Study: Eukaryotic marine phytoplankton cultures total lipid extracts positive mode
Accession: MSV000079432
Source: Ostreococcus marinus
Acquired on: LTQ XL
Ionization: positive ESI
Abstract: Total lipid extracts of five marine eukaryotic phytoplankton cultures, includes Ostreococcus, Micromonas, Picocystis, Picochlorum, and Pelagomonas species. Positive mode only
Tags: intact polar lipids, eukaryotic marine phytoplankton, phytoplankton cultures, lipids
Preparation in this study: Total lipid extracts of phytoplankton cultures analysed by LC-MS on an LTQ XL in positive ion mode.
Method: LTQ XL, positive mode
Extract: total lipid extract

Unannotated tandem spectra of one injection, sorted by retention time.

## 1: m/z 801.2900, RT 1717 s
mz = { 265.047, 267.091, 309.139, 343.204, 352.992, 397.249, 485.208, 493.409, 591.276, 757.319 };
relInt = { 46, 17, 52, 50, 24, 16, 19, 15, 100, 75 };

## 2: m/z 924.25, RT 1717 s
mz = { 305.202, 333.218, 335.221, 489.348, 563.388, 581.351, 582.371, 651.268, 725.320, 743.206 };
relInt = { 28, 52, 8, 12, 19, 100, 33, 19, 21, 11 };

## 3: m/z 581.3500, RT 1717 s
mz = { 305.254, 333.227, 335.294, 351.337, 471.404, 489.261, 490.212, 507.458, 563.348, 564.418 };
relInt = { 18, 46, 23, 14, 24, 66, 18, 14, 100, 19 };

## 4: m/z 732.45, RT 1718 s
mz = { 257.058, 265.045, 301.176, 309.204, 353.193, 547.217, 627.240, 714.722, 715.356, 716.297 };
relInt = { 5, 5, 6, 5, 3, 8, 5, 19, 100, 14 };

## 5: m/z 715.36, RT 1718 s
mz = { 257.221, 264.969, 301.132, 309.133, 353.246, 397.229, 495.100, 547.305, 627.444, 671.280 };
relInt = { 40, 41, 47, 37, 27, 27, 21, 100, 45, 41 };

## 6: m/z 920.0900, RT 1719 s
mz = { 305.177, 331.228, 333.292, 469.387, 487.387, 561.292, 579.338, 705.321, 723.417, 741.100 };
relInt = { 66, 38, 6, 6, 13, 21, 100, 4, 34, 12 };

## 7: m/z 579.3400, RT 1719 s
mz = { 213.153, 231.244, 305.261, 331.143, 333.237, 469.264, 487.320, 495.269, 505.289, 561.405 };
relInt = { 21, 24, 57, 31, 35, 53, 77, 29, 33, 100 };

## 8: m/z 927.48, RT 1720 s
mz = { 489.241, 584.456, 585.440, 651.327, 652.279, 653.280, 677.301, 679.300, 680.346, 765.460 };
relInt = { 7, 5, 5, 100, 32, 4, 8, 34, 10, 6 };

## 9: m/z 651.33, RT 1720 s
mz = { 347.068, 363.126, 365.206, 403.259, 405.101, 406.179, 489.240, 490.251, 507.334 };
relInt = { 9, 2, 1, 1, 14, 2, 100, 23, 1 };

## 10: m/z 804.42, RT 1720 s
mz = { 328.983, 494.363, 520.206, 546.352, 591.231, 743.299, 770.597, 771.501, 772.526, 787.288 };
relInt = { 4, 4, 4, 6, 19, 4, 7, 12, 6, 100 };

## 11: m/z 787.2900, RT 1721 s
mz = { 265.139, 309.163, 329.206, 353.199, 397.144, 441.147, 503.434, 591.286, 699.181, 743.450 };
relInt = { 19, 22, 20, 20, 14, 13, 18, 100, 17, 30 };

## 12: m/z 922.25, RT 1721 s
mz = { 305.188, 331.189, 333.197, 561.348, 579.353, 580.383, 581.380, 723.289, 725.429, 740.812 };
relInt = { 100, 48, 54, 20, 99, 37, 95, 31, 24, 27 };

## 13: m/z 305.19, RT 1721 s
mz = { 118.917, 128.992, 131.018, 132.936, 145.018, 147.006, 171.042, 189.127, 213.137, 231.171 };
relInt = { 42, 48, 41, 44, 44, 96, 46, 44, 100, 85 };

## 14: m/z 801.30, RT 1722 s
mz = { 264.927, 298.972, 309.127, 343.161, 353.227, 397.113, 441.243, 591.295, 713.383, 757.293 };
relInt = { 28, 42, 51, 86, 28, 33, 21, 100, 61, 42 };

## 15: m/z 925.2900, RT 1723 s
mz = { 333.226, 334.258, 335.242, 581.311, 582.398, 583.444, 651.295, 652.301, 677.313, 726.342 };
relInt = { 23, 17, 14, 23, 58, 31, 100, 26, 23, 13 };

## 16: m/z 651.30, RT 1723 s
mz = { 347.068, 363.013, 365.036, 403.052, 405.090, 406.183, 489.211, 490.224 };
relInt = { 8, 1, 2, 1, 17, 1, 100, 21 };

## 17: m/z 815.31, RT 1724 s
mz = { 309.108, 313.049, 353.021, 357.286, 539.313, 589.531, 591.351, 727.281, 771.395, 797.348 };
relInt = { 51, 51, 65, 100, 46, 69, 54, 46, 75, 33 };

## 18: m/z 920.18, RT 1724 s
mz = { 305.285, 307.270, 331.166, 469.427, 487.373, 561.416, 579.386, 723.421, 740.359, 741.166 };
relInt = { 66, 5, 37, 7, 12, 21, 100, 35, 5, 9 };

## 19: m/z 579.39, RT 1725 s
mz = { 239.141, 257.153, 305.210, 307.171, 331.235, 345.108, 469.389, 487.385, 505.315, 561.334 };
relInt = { 26, 29, 72, 18, 37, 22, 34, 100, 42, 94 };

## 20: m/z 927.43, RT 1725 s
mz = { 489.243, 584.469, 651.296, 652.270, 653.228, 677.258, 678.286, 679.315, 680.313, 765.449 };
relInt = { 7, 4, 100, 32, 5, 13, 4, 21, 6, 4 };

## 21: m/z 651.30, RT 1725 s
mz = { 347.061, 363.154, 403.020, 405.130, 406.140, 489.229, 490.218, 507.313 };
relInt = { 7, 1, 2, 14, 2, 100, 20, 1 };

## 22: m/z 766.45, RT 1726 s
mz = { 291.241, 309.139, 335.114, 353.161, 397.226, 441.081, 661.255, 705.183, 749.259, 750.266 };
relInt = { 9, 3, 5, 3, 3, 3, 3, 4, 100, 14 };

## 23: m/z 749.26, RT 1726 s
mz = { 235.135, 247.210, 291.188, 299.112, 309.153, 335.119, 617.164, 623.156, 661.208, 705.317 };
relInt = { 16, 19, 100, 23, 19, 35, 21, 28, 28, 36 };

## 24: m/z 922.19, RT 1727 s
mz = { 305.208, 331.194, 333.325, 561.311, 579.372, 580.408, 581.426, 723.355, 724.329, 741.178 };
relInt = { 88, 49, 26, 21, 100, 39, 37, 33, 17, 17 };

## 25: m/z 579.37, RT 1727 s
mz = { 213.096, 305.053, 331.305, 333.218, 469.399, 487.305, 488.479, 505.380, 561.314, 562.521 };
relInt = { 22, 35, 33, 18, 39, 60, 37, 30, 100, 26 };

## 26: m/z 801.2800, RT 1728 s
mz = { 264.920, 299.051, 309.186, 343.069, 353.013, 397.196, 591.275, 713.306, 757.372, 783.232 };
relInt = { 29, 41, 29, 81, 23, 40, 100, 20, 46, 26 };

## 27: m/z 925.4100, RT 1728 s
mz = { 333.225, 334.246, 335.318, 489.269, 581.420, 582.427, 583.425, 651.257, 652.365, 677.297 };
relInt = { 10, 7, 7, 8, 10, 24, 16, 100, 28, 20 };

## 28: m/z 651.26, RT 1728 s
mz = { 347.055, 363.069, 403.194, 405.085, 406.187, 489.206, 490.213, 595.267 };
relInt = { 8, 2, 1, 17, 2, 100, 22, 1 };

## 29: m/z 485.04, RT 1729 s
mz = { 313.127, 403.352, 424.240, 440.266, 448.140, 449.164, 457.286, 466.240, 467.126, 470.182 };
relInt = { 18, 12, 25, 10, 20, 32, 11, 98, 100, 18 };

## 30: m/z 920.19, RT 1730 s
mz = { 305.257, 307.223, 331.162, 333.156, 469.388, 487.404, 561.384, 579.411, 723.382, 740.847 };
relInt = { 72, 5, 40, 5, 6, 11, 20, 100, 39, 9 };
